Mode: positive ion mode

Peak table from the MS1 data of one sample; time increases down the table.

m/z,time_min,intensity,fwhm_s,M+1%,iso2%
111.985,9.12,2.3e1,3,-,-
389.197,9.12,2.0e1,7,-,-
100.512,9.12,2.1e1,49,-,-
130.970,9.13,3.5e1,10,-,-
106.079,9.15,5.1e0,6,-,-
129.968,9.15,3.0e0,5,-,-
147.073,9.16,6.1e0,6,-,-
390.174,9.16,4.1e0,3,-,-
169.982,9.18,1.4e1,7,-,-
488.271,9.18,1.3e1,3,-,-
155.002,9.18,3.2e1,5,-,-
159.974,9.18,1.3e1,7,-,-
213.886,9.18,4.1e0,5,-,-
404.219,9.20,2.3e1,5,-,-
267.124,9.20,1.9e1,4,-,-
100.018,9.20,5.1e0,4,-,-
143.046,9.20,4.1e0,4,-,-
121.068,9.21,2.6e1,10,-,-
102.015,9.21,7.7e0,8,-,-
419.232,9.22,2.8e1,10,-,-
489.106,9.23,8.1e0,5,-,-
102.129,9.25,6.3e0,4,-,-
137.992,9.25,6.1e0,4,-,-
100.014,9.26,7.9e0,4,-,-
117.960,9.26,6.3e0,8,-,-
111.522,9.27,1.6e1,22,-,-
113.019,9.28,9.1e0,7,-,-
149.036,9.28,9.1e0,4,-,-
128.957,9.28,3.7e1,9,-,-
110.021,9.29,3.2e1,38,-,-
155.007,9.30,2.5e1,5,-,-
114.968,9.32,8.1e0,5,-,-
102.021,9.32,4.1e0,4,-,-
115.968,9.33,2.1e1,8,-,-
241.889,9.33,1.9e1,10,-,-
260.906,9.33,4.1e0,3,-,-
112.520,9.34,9.1e0,5,-,-
100.012,9.34,5.1e0,3,-,-
148.972,9.34,4.1e0,4,-,-
111.526,9.35,1.3e1,4,-,-
102.097,9.36,1.8e1,5,-,-
139.969,9.36,1.0e1,3,-,-
112.963,9.38,1.1e1,8,-,-
107.079,9.38,5.1e0,6,-,-
221.052,9.38,3.0e0,4,-,-
111.989,9.39,1.6e1,4,-,-
165.992,9.39,9.1e0,7,-,-
130.970,9.39,3.5e1,14,-,-
126.968,9.39,4.1e0,6,-,-
182.984,9.40,2.8e1,4,-,-
141.006,9.41,6.1e0,5,-,-
165.999,9.42,4.1e0,4,-,-
112.521,9.43,1.1e1,9,-,-
102.512,9.43,5.1e0,3,-,-
157.083,9.43,3.6e0,4,-,-
102.126,9.44,6.1e0,6,-,-
202.021,9.44,3.6e0,2,-,-
112.518,9.46,8.1e0,5,-,-
102.035,9.46,5.1e0,4,-,-
111.986,9.47,2.1e1,10,-,-
102.094,9.47,1.9e1,4,-,-
115.967,9.48,1.6e1,10,-,-
111.522,9.50,1.4e1,9,-,-
149.022,9.50,5.4e0,3,-,-
392.303,9.51,4.1e0,4,-,-
145.943,9.54,1.2e1,4,-,-
171.995,9.54,9.3e0,5,-,-
184.994,9.56,9.7e0,3,-,-
124.968,9.56,5.1e0,3,-,-
101.512,9.56,4.1e0,8,-,-
139.991,9.57,3.0e1,4,-,-
242.896,9.57,5.1e0,6,-,-
116.986,9.57,3.1e0,3,-,-
258.904,9.58,9.9e0,3,-,-
145.936,9.60,8.1e0,3,-,-
330.276,9.61,4.1e0,4,-,-
130.970,9.61,3.5e1,9,-,-
186.965,9.61,3.3e1,7,-,-
156.000,9.61,6.1e0,2,-,-
275.892,9.61,5.1e0,7,-,-
115.969,9.62,1.8e1,6,-,-
158.004,9.62,1.2e1,8,-,-
101.010,9.62,5.1e0,6,-,-
102.096,9.63,2.0e1,6,-,-
102.130,9.63,4.1e0,8,-,-
128.954,9.64,2.9e1,5,-,-
185.992,9.64,1.2e1,6,-,-
114.975,9.64,8.1e0,3,-,-
159.973,9.64,8.1e0,4,-,-
275.209,9.65,6.1e0,3,-,-
110.523,9.65,5.1e0,3,-,-
110.022,9.66,2.6e1,8,-,-
102.127,9.66,7.1e0,5,-,-
100.014,9.67,1.1e1,3,-,-
137.971,9.71,6.1e0,4,-,-
140.994,9.72,9.1e0,4,-,-
145.936,9.73,1.4e1,4,-,-
112.522,9.73,1.2e1,6,-,-
149.963,9.74,6.6e0,5,-,-
102.094,9.75,1.7e1,8,-,-
112.957,9.75,9.1e0,5,-,-
241.886,9.77,1.4e1,6,-,-
114.969,9.77,8.9e0,7,-,-
128.955,9.78,4.2e1,8,-,-
111.982,9.78,1.2e1,4,-,-
102.039,9.78,4.1e0,3,-,-
117.958,9.78,7.0e0,2,-,-
126.963,9.78,5.1e0,3,-,-
219.023,9.78,3.0e0,4,-,-
143.961,9.79,1.7e1,6,-,-
149.022,9.80,5.1e0,11,-,-
169.980,9.81,1.2e1,5,-,-
115.970,9.82,1.9e1,7,-,-
100.013,9.83,8.1e0,11,-,-
101.069,9.83,7.1e0,4,-,-
140.959,9.84,5.1e0,8,-,-
101.011,9.84,4.1e0,4,-,-
143.042,9.85,4.5e0,6,-,-
113.019,9.86,1.2e1,4,-,-
124.966,9.86,5.1e0,5,-,-
184.988,9.87,1.7e1,6,-,-
128.956,9.88,3.1e1,21,-,-
126.971,9.88,5.1e0,5,-,-
107.069,9.88,4.1e0,2,-,-
151.964,9.88,4.1e0,4,-,-
114.973,9.89,6.9e0,4,-,-
245.869,9.89,4.2e0,5,-,-
155.001,9.90,2.7e1,6,-,-
100.511,9.90,2.4e1,29,-,-
102.096,9.90,1.6e1,2,-,-
213.895,9.90,5.1e0,6,-,-
111.988,9.92,1.8e1,5,-,-
115.967,9.92,1.7e1,5,-,-
241.892,9.92,1.6e1,4,-,-
130.011,9.93,1.2e1,5,-,-
149.030,9.93,6.1e0,3,-,-
159.968,9.94,1.6e1,10,-,-
102.091,9.94,9.1e0,3,-,-
415.224,9.95,2.4e1,4,-,-
140.999,9.95,1.1e1,4,-,-
114.979,9.96,5.1e0,4,-,-
171.996,9.98,1.1e1,4,-,-
144.989,9.98,1.0e1,5,-,-
147.969,9.98,6.7e0,7,-,-
184.992,10.00,1.7e1,6,-,-
112.960,10.00,1.1e1,4,-,-
145.933,10.00,6.1e0,6,-,-
284.905,10.00,4.1e0,5,-,-
201.017,10.01,1.5e1,6,-,-
158.006,10.03,1.1e1,8,-,-
241.886,10.04,1.2e1,9,-,-
191.188,10.04,5.1e0,3,-,-
128.953,10.05,3.5e1,5,-,-
109.029,10.05,5.1e0,3,-,-
186.963,10.06,2.8e1,9,-,-
460.267,10.07,1.0e1,4,-,-
112.962,10.09,1.0e1,3,-,-
115.972,10.11,1.5e1,16,-,-
111.524,10.11,1.6e1,7,-,-
169.976,10.11,1.1e1,5,-,-
144.989,10.11,7.1e0,4,-,-
155.001,10.12,2.5e1,5,-,-
149.958,10.12,6.1e0,2,-,-
113.019,10.14,1.3e1,8,-,-
183.982,10.14,8.1e0,4,-,-
184.989,10.15,1.6e1,8,-,-
159.973,10.15,6.5e0,3,-,-
101.511,10.15,6.1e0,7,-,-
139.990,10.16,2.8e1,9,-,-
100.013,10.16,8.1e0,4,-,-
110.521,10.17,6.1e0,8,-,-
695.422,10.17,6.1e0,5,-,-
111.119,10.18,6.1e0,10,-,-
699.349,10.19,2.1e1,7,-,-
243.887,10.19,8.1e0,6,-,-
353.274,10.20,4.2e1,4,-,-
100.514,10.20,2.3e1,4,-,-
367.153,10.20,1.5e1,8,-,-
146.988,10.20,8.0e0,6,-,-
730.281,10.21,1.9e1,6,-,-
659.376,10.21,1.7e1,4,-,-
145.961,10.21,6.1e0,4,-,-
155.000,10.22,2.7e1,6,-,-
182.992,10.22,2.3e1,3,-,-
415.221,10.22,1.9e1,5,-,-
112.523,10.22,8.1e0,10,-,-
191.185,10.22,5.1e0,4,-,-
201.014,10.23,2.1e1,10,-,-
360.324,10.23,1.3e1,3,-,-
112.518,10.23,8.7e0,8,-,-
130.012,10.23,7.1e0,3,-,-
100.017,10.23,6.1e0,6,-,-
128.953,10.24,2.5e1,3,-,-
110.021,10.24,2.4e1,13,-,-
103.962,10.24,3.0e0,3,-,-
102.095,10.25,1.6e1,10,-,-
169.976,10.25,8.1e0,4,-,-
145.930,10.26,5.1e0,5,-,-
115.972,10.27,1.5e1,3,-,-
114.977,10.27,4.1e0,3,-,-
